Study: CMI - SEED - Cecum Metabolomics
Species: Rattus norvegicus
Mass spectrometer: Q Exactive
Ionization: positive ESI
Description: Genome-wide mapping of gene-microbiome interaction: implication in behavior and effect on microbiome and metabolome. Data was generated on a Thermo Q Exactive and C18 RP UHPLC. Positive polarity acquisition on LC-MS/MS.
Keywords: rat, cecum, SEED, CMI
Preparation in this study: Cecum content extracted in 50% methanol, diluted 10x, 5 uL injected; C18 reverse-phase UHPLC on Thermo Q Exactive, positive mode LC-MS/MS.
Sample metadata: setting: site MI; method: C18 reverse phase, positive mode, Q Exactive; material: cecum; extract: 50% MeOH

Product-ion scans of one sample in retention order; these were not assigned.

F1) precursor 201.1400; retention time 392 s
strong (>30%): 201.138
medium (5-30%): 145.101

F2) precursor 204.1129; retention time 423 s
strong (>30%): 113.964 131.974
medium (5-30%): 72.937 154.991 162.128
weak (<5%): 90.948

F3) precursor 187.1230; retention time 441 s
strong (>30%): 88.022 187.123
medium (5-30%): 122.964
weak (<5%): 75.077 163.036

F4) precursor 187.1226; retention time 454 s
strong (>30%): 187.123
medium (5-30%): 88.021 122.965 145.981
weak (<5%): 83.086

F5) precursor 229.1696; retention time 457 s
strong (>30%): 229.169
medium (5-30%): 147.195

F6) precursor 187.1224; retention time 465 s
strong (>30%): 187.123
medium (5-30%): 88.021 122.965
weak (<5%): 68.015 74.005 83.085 131.086

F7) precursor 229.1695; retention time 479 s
strong (>30%): 229.170
weak (<5%): 78.943

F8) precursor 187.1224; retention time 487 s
strong (>30%): 187.122
medium (5-30%): 88.022 122.964
weak (<5%): 83.085

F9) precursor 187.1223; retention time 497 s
strong (>30%): 187.122
medium (5-30%): 88.022 122.964
weak (<5%): 79.062 131.073 146.097

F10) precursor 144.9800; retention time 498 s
strong (>30%): 121.966
medium (5-30%): 62.929 103.955
weak (<5%): 144.982

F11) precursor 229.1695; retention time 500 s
strong (>30%): 229.170
weak (<5%): 86.044

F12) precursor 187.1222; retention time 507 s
strong (>30%): 187.122
medium (5-30%): 88.021 122.964
weak (<5%): 83.085 135.092

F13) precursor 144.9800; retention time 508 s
strong (>30%): 121.966
medium (5-30%): 62.929 103.955
weak (<5%): 144.982

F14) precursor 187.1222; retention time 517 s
strong (>30%): 187.122
medium (5-30%): 88.022 122.964
weak (<5%): 64.058

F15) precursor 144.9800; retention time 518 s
strong (>30%): 121.966
medium (5-30%): 62.929 103.955
weak (<5%): 144.982

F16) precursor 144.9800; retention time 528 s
strong (>30%): 121.966
medium (5-30%): 62.929 103.955
weak (<5%): 144.982

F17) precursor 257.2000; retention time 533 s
strong (>30%): 257.201
medium (5-30%): 87.977 147.167 157.886 173.989

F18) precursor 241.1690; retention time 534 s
strong (>30%): 241.169
medium (5-30%): 65.009

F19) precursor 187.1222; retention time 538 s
strong (>30%): 187.122
medium (5-30%): 88.021 122.964
weak (<5%): 80.971 83.085 86.013 104.954 145.980 147.880

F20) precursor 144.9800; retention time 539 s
strong (>30%): 121.966
medium (5-30%): 62.929 103.955
weak (<5%): 120.965 144.982

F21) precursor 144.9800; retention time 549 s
strong (>30%): 121.966
medium (5-30%): 62.929 103.955
weak (<5%): 144.982

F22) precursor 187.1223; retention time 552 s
strong (>30%): 187.122
medium (5-30%): 88.021 122.964
weak (<5%): 65.985 83.085 105.048 145.980 151.002

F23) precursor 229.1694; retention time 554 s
strong (>30%): 229.169
weak (<5%): 148.087

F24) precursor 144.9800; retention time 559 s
strong (>30%): 121.966
medium (5-30%): 62.929 103.955
weak (<5%): 144.982

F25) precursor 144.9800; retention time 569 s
strong (>30%): 121.966
medium (5-30%): 62.929 103.955
weak (<5%): 120.964 144.982

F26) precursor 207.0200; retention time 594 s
strong (>30%): 115.964
medium (5-30%): 133.975
weak (<5%): 165.990 184.001

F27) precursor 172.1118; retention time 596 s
strong (>30%): 172.112
medium (5-30%): 72.044 89.071
weak (<5%): 116.972 164.170

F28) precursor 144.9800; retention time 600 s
strong (>30%): 121.966
medium (5-30%): 62.929 103.955 144.981

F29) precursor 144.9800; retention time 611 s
strong (>30%): 121.966
medium (5-30%): 62.929 103.955 144.982

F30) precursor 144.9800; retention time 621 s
strong (>30%): 121.966
medium (5-30%): 62.929 103.956
weak (<5%): 144.982

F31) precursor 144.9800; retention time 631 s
strong (>30%): 121.966
medium (5-30%): 62.929 103.955

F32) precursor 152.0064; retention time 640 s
strong (>30%): 88.004 97.009
medium (5-30%): 83.013 100.014 100.078 111.020 133.974

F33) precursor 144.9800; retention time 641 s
strong (>30%): 121.966
medium (5-30%): 62.929 103.956
weak (<5%): 144.982

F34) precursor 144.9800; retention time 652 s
strong (>30%): 121.966
medium (5-30%): 62.929 103.956 144.982

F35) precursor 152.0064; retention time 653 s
strong (>30%): 88.004
medium (5-30%): 97.009 129.113

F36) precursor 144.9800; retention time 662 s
strong (>30%): 121.966
medium (5-30%): 62.929 103.955
weak (<5%): 144.982

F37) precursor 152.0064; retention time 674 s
strong (>30%): 88.004 97.009
medium (5-30%): 55.014 68.050

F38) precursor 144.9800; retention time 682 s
strong (>30%): 121.966
medium (5-30%): 62.929 103.955 144.982

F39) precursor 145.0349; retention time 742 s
strong (>30%): 122.019
medium (5-30%): 84.960 97.007 121.966
weak (<5%): 62.929 78.997 103.955 104.008 126.955 145.035
